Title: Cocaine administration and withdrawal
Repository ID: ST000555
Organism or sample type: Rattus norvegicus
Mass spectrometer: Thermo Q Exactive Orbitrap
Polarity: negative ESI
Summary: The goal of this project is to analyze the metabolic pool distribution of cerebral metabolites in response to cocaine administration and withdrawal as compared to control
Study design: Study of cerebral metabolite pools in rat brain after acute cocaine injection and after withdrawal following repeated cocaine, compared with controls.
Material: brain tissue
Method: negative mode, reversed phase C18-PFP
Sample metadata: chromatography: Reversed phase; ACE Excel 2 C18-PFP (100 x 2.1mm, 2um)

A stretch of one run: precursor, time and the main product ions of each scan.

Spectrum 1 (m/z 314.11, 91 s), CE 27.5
152.09; 999

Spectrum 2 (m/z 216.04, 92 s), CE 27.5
79.99; 145 | 80.95; 129 | 96.07; 22 | 136.05; 999 | 137.11; 81 | 197.06; 37 | 216.03; 96

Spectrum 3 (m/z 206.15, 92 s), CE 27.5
78.89; 999 | 96.93; 57 | 161.01; 34

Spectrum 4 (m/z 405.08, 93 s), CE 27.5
151.96; 233 | 178.83; 71 | 182.13; 55 | 211.93; 60 | 221.07; 97 | 272.06; 229 | 289.93; 407 | 293.11; 47
344.08; 54 | 361.95; 999

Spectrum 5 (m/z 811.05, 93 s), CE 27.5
405.19; 999

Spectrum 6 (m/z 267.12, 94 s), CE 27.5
135.00; 999

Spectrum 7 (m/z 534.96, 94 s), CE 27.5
267.08; 999

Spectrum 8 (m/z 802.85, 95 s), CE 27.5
267.02; 584 | 534.90; 999

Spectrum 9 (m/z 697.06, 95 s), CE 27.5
429.15; 999

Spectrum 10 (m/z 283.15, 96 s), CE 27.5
150.98; 999 | 152.00; 53

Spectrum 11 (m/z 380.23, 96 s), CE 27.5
146.09; 28 | 200.08; 29 | 263.13; 44 | 290.11; 31 | 308.13; 999 | 309.18; 120 | 362.14; 230 | 363.15; 34

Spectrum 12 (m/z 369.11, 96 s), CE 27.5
133.95; 999 | 135.05; 56 | 208.11; 26 | 281.98; 252 | 282.98; 28

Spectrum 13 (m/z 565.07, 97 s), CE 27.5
282.13; 999

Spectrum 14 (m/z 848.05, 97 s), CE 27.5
282.18; 426 | 564.46; 123 | 565.07; 999

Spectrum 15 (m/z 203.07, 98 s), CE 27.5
96.87; 42 | 120.96; 49 | 122.89; 463 | 124.02; 32 | 172.93; 999 | 174.13; 44 | 202.99; 76

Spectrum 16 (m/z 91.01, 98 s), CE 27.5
59.03; 64 | 70.93; 82 | 89.00; 47 | 90.93; 999

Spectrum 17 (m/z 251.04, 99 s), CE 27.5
120.97; 25 | 134.97; 999 | 135.94; 60 | 161.00; 61 | 233.06; 32

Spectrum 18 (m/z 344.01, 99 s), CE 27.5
151.01; 31 | 190.05; 350 | 233.88; 83 | 244.87; 24 | 257.95; 49 | 282.16; 207 | 285.20; 95 | 300.09; 999
302.02; 184 | 326.16; 91

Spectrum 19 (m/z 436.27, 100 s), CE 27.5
272.11; 195 | 316.10; 999 | 317.26; 188 | 335.22; 153 | 346.16; 109 | 392.14; 516 | 393.28; 89 | 417.17; 59
418.11; 250 | 419.17; 61

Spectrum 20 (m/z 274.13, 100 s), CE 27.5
173.03; 107 | 230.12; 999

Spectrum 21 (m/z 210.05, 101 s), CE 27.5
192.19; 999

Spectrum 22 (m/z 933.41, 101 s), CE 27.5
743.34; 72 | 744.47; 23 | 761.43; 22 | 897.35; 63 | 898.50; 34 | 915.36; 999 | 916.36; 432

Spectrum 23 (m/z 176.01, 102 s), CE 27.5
131.99; 6 | 146.99; 11 | 147.97; 51 | 149.14; 8 | 176.00; 999

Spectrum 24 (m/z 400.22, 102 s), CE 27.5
193.98; 999 | 195.06; 69 | 238.04; 278 | 239.13; 31 | 356.04; 589 | 357.04; 52 | 382.16; 57

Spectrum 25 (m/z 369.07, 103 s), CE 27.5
181.02; 168 | 199.08; 613 | 201.97; 612 | 243.01; 624 | 249.06; 194 | 261.07; 466 | 271.12; 227 | 279.07; 205
296.12; 117 | 351.97; 999

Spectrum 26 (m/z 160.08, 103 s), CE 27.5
115.97; 14 | 140.94; 8 | 159.93; 999

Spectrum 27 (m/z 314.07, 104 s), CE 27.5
270.01; 999

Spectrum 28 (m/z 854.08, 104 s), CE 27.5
272.23; 96 | 372.14; 180 | 501.16; 495 | 581.15; 135 | 725.16; 999 | 726.19; 20 | 835.64; 28 | 836.26; 119

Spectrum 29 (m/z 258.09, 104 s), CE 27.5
99.90; 137 | 124.95; 235 | 130.07; 61 | 139.02; 109 | 167.00; 100 | 196.16; 357 | 214.17; 134 | 215.07; 58
240.07; 999 | 241.20; 95

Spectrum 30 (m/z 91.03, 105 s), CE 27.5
58.89; 67 | 70.97; 97 | 88.96; 44 | 90.96; 999

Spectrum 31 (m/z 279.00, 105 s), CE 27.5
159.92; 170 | 233.01; 41 | 235.01; 999 | 236.06; 100 | 261.08; 26

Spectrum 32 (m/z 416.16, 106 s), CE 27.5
124.93; 999 | 125.92; 46 | 157.92; 57 | 176.02; 85 | 223.11; 44 | 230.00; 285 | 289.99; 212 | 373.13; 346
374.19; 291 | 399.10; 82

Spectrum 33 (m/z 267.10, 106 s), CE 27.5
193.95; 76 | 205.96; 612 | 207.05; 36 | 223.02; 146 | 250.03; 999 | 250.99; 57

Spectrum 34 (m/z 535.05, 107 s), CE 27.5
206.06; 36 | 250.02; 28 | 267.00; 999

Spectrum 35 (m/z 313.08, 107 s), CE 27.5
231.06; 302 | 232.96; 999 | 234.03; 116

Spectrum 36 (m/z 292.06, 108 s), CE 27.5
100.91; 44 | 130.06; 139 | 160.96; 80 | 172.04; 49 | 201.93; 999 | 214.08; 35 | 232.03; 101 | 244.00; 389
273.90; 87

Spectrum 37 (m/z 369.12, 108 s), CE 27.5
169.12; 83 | 181.08; 110 | 199.08; 422 | 202.00; 330 | 242.94; 332 | 249.17; 110 | 261.08; 214 | 271.16; 93
279.15; 106 | 352.13; 999

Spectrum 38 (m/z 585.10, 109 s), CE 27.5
201.97; 151 | 244.18; 54 | 292.02; 999

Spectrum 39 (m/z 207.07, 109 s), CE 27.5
189.95; 999

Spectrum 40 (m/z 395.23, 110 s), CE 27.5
134.99; 48 | 233.10; 23 | 315.11; 999 | 316.19; 136

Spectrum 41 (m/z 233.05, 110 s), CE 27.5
80.99; 24 | 152.98; 999 | 154.09; 39

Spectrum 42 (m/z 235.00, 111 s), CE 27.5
80.99; 47 | 82.91; 35 | 96.94; 31 | 98.79; 23 | 152.98; 717 | 153.97; 999 | 155.01; 96

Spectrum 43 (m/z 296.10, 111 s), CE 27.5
132.97; 79 | 149.96; 999 | 150.97; 53 | 164.04; 26 | 191.07; 35 | 205.90; 129 | 264.05; 52 | 277.98; 37

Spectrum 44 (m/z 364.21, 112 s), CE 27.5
217.20; 20 | 277.05; 999 | 278.15; 104

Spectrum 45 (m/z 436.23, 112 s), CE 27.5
274.08; 136 | 275.09; 36 | 302.14; 37 | 316.21; 52 | 346.20; 999 | 347.12; 97 | 358.15; 25 | 376.22; 113
400.19; 44 | 418.15; 117

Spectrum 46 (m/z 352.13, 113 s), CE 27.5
308.02; 999 | 309.05; 55 | 334.17; 30

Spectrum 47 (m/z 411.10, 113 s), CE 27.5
127.99; 999 | 133.90; 815 | 282.03; 165 | 391.95; 23

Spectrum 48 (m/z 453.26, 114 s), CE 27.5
187.05; 30 | 213.12; 32 | 221.05; 109 | 231.08; 999 | 232.08; 65 | 337.07; 111 | 338.13; 23 | 343.24; 40
434.10; 36 | 435.15; 107

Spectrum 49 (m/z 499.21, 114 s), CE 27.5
179.02; 35 | 210.06; 29 | 225.98; 85 | 254.09; 107 | 272.10; 999 | 273.06; 57 | 481.07; 46

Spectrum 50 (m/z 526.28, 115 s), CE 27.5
308.20; 100 | 379.23; 60 | 439.19; 999 | 440.21; 217 | 508.14; 22 | 515.45; 26

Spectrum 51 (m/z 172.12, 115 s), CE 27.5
154.11; 999 | 172.07; 149

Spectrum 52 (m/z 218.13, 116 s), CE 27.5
174.05; 999 | 175.13; 86

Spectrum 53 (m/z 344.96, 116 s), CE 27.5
171.17; 247 | 172.05; 999

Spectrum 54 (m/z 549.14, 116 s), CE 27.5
190.00; 273 | 191.97; 130 | 195.96; 232 | 309.94; 241 | 343.11; 95 | 352.09; 469 | 353.34; 123 | 354.10; 430
358.03; 683 | 387.03; 999

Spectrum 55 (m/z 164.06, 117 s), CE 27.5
147.13; 999 | 164.04; 284

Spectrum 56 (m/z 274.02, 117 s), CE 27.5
192.02; 99 | 193.98; 999 | 195.14; 90

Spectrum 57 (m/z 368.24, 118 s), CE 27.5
147.15; 123 | 163.96; 999 | 165.07; 130 | 259.05; 210 | 287.16; 66 | 321.22; 38 | 323.06; 40 | 325.22; 72
350.33; 80 | 351.11; 95

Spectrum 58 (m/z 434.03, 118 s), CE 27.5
191.97; 300 | 193.03; 35 | 241.03; 999 | 242.01; 62 | 354.14; 624 | 355.10; 105 | 415.99; 25

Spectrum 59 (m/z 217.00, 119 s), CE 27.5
79.93; 55 | 80.95; 129 | 96.92; 26 | 137.01; 999 | 138.07; 78 | 216.99; 86

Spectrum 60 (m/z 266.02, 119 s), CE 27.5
133.98; 999

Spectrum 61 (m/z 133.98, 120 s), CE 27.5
133.97; 999

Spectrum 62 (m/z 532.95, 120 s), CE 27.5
265.51; 248 | 266.13; 999 | 401.14; 20 | 434.16; 32 | 445.42; 23 | 488.22; 20 | 515.27; 50 | 516.31; 28

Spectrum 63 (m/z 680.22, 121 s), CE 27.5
194.14; 75 | 221.11; 195 | 280.72; 46 | 341.07; 75 | 383.23; 214 | 407.12; 203 | 485.10; 999 | 486.10; 148
662.18; 39 | 663.02; 39

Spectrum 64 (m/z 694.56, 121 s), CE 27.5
499.25; 66 | 560.94; 86 | 583.02; 510 | 583.88; 102 | 663.60; 276 | 670.39; 66 | 671.15; 87 | 676.52; 264
677.34; 51 | 685.47; 999

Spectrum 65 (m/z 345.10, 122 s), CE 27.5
263.04; 177 | 265.09; 999 | 266.13; 137

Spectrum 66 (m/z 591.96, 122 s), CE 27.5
193.00; 119 | 236.96; 901 | 239.04; 70 | 354.19; 99 | 532.26; 34 | 533.22; 999 | 572.37; 227 | 573.34; 549
574.22; 132 | 575.05; 42

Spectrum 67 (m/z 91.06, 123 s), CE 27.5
59.01; 59 | 70.98; 96 | 89.01; 30 | 90.92; 999

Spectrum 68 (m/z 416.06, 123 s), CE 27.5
206.06; 72 | 223.07; 190 | 292.12; 999 | 336.06; 585 | 354.05; 112 | 355.09; 45 | 372.12; 177 | 381.09; 77
398.05; 216 | 399.08; 472

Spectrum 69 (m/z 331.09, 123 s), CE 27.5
243.02; 122 | 269.03; 392 | 287.05; 999 | 288.09; 43 | 313.08; 546 | 314.15; 32

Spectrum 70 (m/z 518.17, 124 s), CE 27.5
193.98; 999

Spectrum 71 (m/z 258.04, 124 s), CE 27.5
80.87; 73 | 177.95; 999 | 179.07; 110

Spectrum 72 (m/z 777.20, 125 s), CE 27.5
257.92; 999 | 518.12; 120 | 540.10; 38

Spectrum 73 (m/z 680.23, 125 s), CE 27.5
194.10; 157 | 221.05; 183 | 323.16; 54 | 337.99; 117 | 383.24; 160 | 407.09; 405 | 409.18; 42 | 425.05; 50
485.13; 999 | 486.16; 143

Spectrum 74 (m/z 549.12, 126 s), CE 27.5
190.01; 317 | 192.09; 173 | 195.98; 180 | 343.24; 255 | 352.05; 427 | 353.32; 256 | 354.12; 828 | 358.11; 999
387.01; 869 | 490.23; 201

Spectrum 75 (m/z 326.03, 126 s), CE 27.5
101.01; 21 | 161.04; 31 | 164.05; 165 | 206.10; 20 | 235.99; 999 | 265.99; 62 | 278.10; 502 | 308.18; 42

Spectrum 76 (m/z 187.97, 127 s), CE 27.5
144.00; 999

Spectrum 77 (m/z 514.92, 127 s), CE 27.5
144.05; 21 | 164.01; 61 | 188.09; 999 | 235.99; 124 | 278.06; 46 | 326.01; 737

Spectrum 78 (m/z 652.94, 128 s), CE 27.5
236.10; 226 | 248.10; 22 | 278.05; 99 | 326.14; 999

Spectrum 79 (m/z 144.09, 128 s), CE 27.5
86.94; 6 | 98.99; 6 | 124.93; 21 | 143.93; 999

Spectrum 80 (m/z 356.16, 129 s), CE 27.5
194.19; 999

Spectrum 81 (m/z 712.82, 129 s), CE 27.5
356.06; 999

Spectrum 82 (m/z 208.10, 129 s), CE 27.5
118.94; 39 | 119.99; 174 | 121.14; 88 | 144.94; 31 | 146.03; 70 | 164.00; 999 | 189.06; 34 | 190.03; 66

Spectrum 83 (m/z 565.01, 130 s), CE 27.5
194.00; 52 | 356.07; 999

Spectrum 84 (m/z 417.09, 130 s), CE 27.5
207.03; 43 | 208.21; 999

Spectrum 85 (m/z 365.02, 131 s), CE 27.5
203.07; 194 | 245.06; 28 | 275.06; 999 | 287.06; 29 | 305.10; 91 | 317.03; 322 | 347.10; 53

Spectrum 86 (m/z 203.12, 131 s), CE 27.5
115.93; 270 | 141.98; 105 | 159.06; 999 | 160.12; 40 | 172.97; 26 | 186.00; 98

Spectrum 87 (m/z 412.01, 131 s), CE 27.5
203.10; 999 | 207.12; 227 | 208.04; 788

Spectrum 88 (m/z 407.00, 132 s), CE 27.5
203.11; 999

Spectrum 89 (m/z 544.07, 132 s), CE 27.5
202.98; 999

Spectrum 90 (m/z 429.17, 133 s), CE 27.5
203.04; 219 | 225.00; 999 | 226.11; 92 | 265.06; 51 | 266.08; 98 | 267.14; 22 | 298.07; 27 | 339.21; 64

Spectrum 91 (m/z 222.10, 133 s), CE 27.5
178.02; 999

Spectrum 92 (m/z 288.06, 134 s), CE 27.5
206.05; 76 | 208.02; 999 | 209.12; 109

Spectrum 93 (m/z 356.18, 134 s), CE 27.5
194.16; 999

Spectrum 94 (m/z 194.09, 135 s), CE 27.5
122.92; 999 | 123.97; 83 | 134.99; 207 | 194.00; 606

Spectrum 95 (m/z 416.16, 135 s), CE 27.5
373.24; 42 | 399.02; 999

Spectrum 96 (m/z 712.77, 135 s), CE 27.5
355.22; 218 | 356.08; 999 | 592.29; 124 | 593.18; 101 | 622.33; 235 | 668.89; 140 | 692.95; 125 | 694.26; 218
695.45; 117 | 704.00; 84

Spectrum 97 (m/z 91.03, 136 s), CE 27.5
58.93; 62 | 70.93; 83 | 88.87; 29 | 90.96; 999

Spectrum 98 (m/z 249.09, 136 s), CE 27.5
74.04; 25 | 113.06; 41 | 130.93; 999 | 174.00; 89 | 205.04; 29

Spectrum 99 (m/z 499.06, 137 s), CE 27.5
249.13; 999

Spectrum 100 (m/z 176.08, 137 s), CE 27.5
128.88; 5 | 130.99; 5 | 131.97; 5 | 133.03; 9 | 147.38; 10 | 148.06; 61 | 148.95; 11 | 157.11; 9
159.02; 6 | 176.03; 999
